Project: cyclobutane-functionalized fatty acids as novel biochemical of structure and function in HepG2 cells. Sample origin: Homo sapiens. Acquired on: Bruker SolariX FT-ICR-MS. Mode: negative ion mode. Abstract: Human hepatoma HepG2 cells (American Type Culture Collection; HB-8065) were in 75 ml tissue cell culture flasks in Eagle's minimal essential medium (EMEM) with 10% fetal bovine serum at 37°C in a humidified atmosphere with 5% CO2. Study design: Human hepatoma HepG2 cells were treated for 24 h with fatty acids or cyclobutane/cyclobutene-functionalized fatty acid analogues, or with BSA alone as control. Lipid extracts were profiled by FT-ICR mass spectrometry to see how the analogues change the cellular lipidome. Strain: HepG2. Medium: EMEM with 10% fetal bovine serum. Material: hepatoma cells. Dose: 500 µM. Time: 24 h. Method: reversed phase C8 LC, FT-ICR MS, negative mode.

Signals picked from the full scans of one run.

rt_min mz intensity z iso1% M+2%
38.86 749.564 9.7e4 - - -
39.01 804.558 1.5e5 - - -
39.13 1396.872 1.4e5 - - -
39.13 819.529 9.4e4 - - -
39.18 718.523 6.9e4 - - -
39.21 1395.869 1.4e5 - - -
39.22 806.571 1.2e5 - - -
39.27 1369.851 1.3e5 - - -
39.27 776.544 1.2e5 - - -
39.33 459.196 9.2e4 - - -
39.33 267.531 6.0e4 - - -
39.36 794.517 7.6e4 - - -
39.37 819.530 1.3e5 - - -
39.37 981.100 1.1e5 - - -
39.39 742.522 1.0e5 - - -
39.46 804.558 1.2e5 - - -
39.49 845.513 9.2e4 - - -
39.53 1370.860 1.4e5 - - -
39.62 1369.856 1.1e5 - - -
39.68 776.544 1.0e5 - - -
39.70 1395.865 1.3e5 - - -
39.73 806.572 9.1e4 - - -
39.83 981.097 1.2e5 - - -
39.85 807.574 7.4e4 - - -
39.86 804.543 1.4e5 - - -
39.88 855.571 9.8e4 - - -
39.89 806.572 1.2e5 - - -
39.97 671.067 1.3e5 - - -
40.04 776.507 1.2e5 - - -
40.06 870.523 1.2e5 - - -
40.07 819.528 1.1e5 - - -
40.10 1370.856 9.6e4 - - -
40.19 766.521 7.4e4 - - -
40.25 749.565 1.0e5 - - -
40.27 650.502 6.5e4 - - -
40.34 845.513 1.2e5 - - -
40.37 805.560 8.7e4 - - -
40.40 776.544 1.1e5 - - -
40.49 819.530 1.2e5 - - -
40.55 742.522 1.1e5 - - -
40.65 819.530 8.7e4 - - -
40.68 459.196 1.1e5 - - -
40.70 804.559 1.4e5 - - -
40.71 818.568 8.4e4 - - -
40.74 855.571 1.1e5 - - -
40.80 1450.914 1.5e5 - - -
40.86 981.098 1.1e5 - - -
40.89 650.764 6.0e4 - - -
40.89 267.531 5.6e4 - - -
40.94 870.524 1.4e5 - - -
40.94 855.572 1.2e5 - - -
41.01 805.559 7.0e4 - - -
41.04 459.196 8.7e4 - - -
41.06 766.520 1.0e5 - - -
41.16 223.036 5.5e4 - - -
41.18 742.523 8.8e4 - - -
41.22 749.564 9.7e4 - - -
41.28 855.572 1.3e5 - - -
41.31 671.068 1.4e5 - - -
41.34 804.558 1.1e5 - - -
41.41 804.543 1.4e5 - - -
41.46 1451.917 9.9e4 - - -
41.47 748.551 1.1e5 - - -
41.55 749.565 9.2e4 - - -
41.64 459.196 8.5e4 - - -
41.70 804.543 1.3e5 - - -
41.71 1400.895 9.8e4 - - -
41.77 981.098 1.1e5 - - -
41.83 1449.911 1.5e5 - - -
41.83 776.546 9.4e4 - - -
41.89 267.530 6.4e4 - - -
41.91 804.559 1.1e5 - - -
41.92 793.515 1.2e5 - - -
41.92 807.574 1.1e5 - - -
41.98 748.551 1.2e5 - - -
42.15 804.558 1.2e5 - - -
42.19 804.544 1.3e5 - - -
42.21 1450.921 1.4e5 - - -
42.24 981.099 1.4e5 - - -
42.25 267.531 5.6e4 - - -
42.27 830.558 6.3e4 - - -
42.30 845.512 1.1e5 - - -
42.34 793.515 1.3e5 - - -
42.39 1373.878 1.3e5 - - -
42.43 804.559 1.1e5 - - -
42.46 748.552 1.1e5 - - -
42.48 981.099 1.1e5 - - -
42.55 776.544 1.0e5 - - -
42.58 459.196 7.1e4 - - -
42.62 807.573 9.3e4 - - -
42.70 1373.880 1.2e5 - - -
42.74 1425.904 1.3e5 - - -
42.74 459.196 9.1e4 - - -
42.85 650.781 7.5e4 - - -
42.89 819.529 1.0e5 - - -
42.91 766.521 1.1e5 - - -
42.94 742.522 1.2e5 - - -
43.01 1399.891 1.4e5 - - -
43.01 748.551 1.2e5 - - -
43.06 776.544 8.7e4 - - -
